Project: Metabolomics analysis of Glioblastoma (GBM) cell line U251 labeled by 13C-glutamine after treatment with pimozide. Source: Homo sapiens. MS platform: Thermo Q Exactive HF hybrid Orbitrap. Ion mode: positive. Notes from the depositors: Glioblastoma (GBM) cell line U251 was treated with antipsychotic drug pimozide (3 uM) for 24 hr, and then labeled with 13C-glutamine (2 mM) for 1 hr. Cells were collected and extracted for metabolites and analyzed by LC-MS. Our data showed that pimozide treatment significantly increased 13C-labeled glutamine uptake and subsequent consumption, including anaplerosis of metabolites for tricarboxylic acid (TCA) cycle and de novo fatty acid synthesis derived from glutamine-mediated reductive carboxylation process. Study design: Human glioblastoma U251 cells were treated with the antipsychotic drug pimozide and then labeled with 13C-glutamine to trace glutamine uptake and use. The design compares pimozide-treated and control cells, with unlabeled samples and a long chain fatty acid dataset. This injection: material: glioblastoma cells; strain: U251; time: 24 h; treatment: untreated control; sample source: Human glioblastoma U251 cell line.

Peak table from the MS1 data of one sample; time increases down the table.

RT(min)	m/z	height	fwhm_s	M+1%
11.19	192.069	8.7e5	4	9
11.19	255.083	2.0e5	3	-
11.20	223.094	1.5e5	27	-
11.21	299.088	3.1e5	25	-
11.21	297.130	1.9e5	23	-
11.21	197.079	1.9e5	114	-
11.21	336.250	1.6e5	14	-
11.21	387.198	1.5e5	14	-
11.21	359.167	2.2e5	23	-
11.21	295.114	1.7e5	15	-
11.22	477.230	1.6e5	14	-
11.22	357.151	3.4e5	22	-
11.22	311.146	3.2e5	31	-
11.22	115.088	5.9e5	4	-
11.22	60.064	4.5e5	306	-
11.22	288.180	1.5e5	1	-
11.22	343.171	2.3e5	25	-
11.23	357.129	1.9e5	26	-
11.23	96.080	5.7e5	4	-
11.23	172.144	5.6e5	4	-
11.23	61.048	2.0e5	162	-
11.23	60.056	4.5e5	95	-
11.23	301.104	2.2e5	26	-
11.23	164.091	2.4e5	45	-
11.23	104.070	2.1e5	32	-
11.23	399.198	1.5e5	20	-
11.24	137.076	1.5e5	3	-
11.24	401.178	1.7e5	5	-
11.24	79.054	1.7e5	3	-
11.24	343.114	1.5e5	11	-
11.24	419.189	1.9e5	22	-
11.24	369.187	1.8e5	23	-
11.24	341.156	3.2e5	26	12
11.24	459.222	1.9e5	18	-
11.25	415.195	1.9e5	19	-
11.25	443.224	1.7e5	7	-
11.25	114.437	1.7e5	2	-
11.25	397.182	1.6e5	5	-
11.25	113.746	1.6e5	2	-
11.26	345.129	3.3e5	37	-
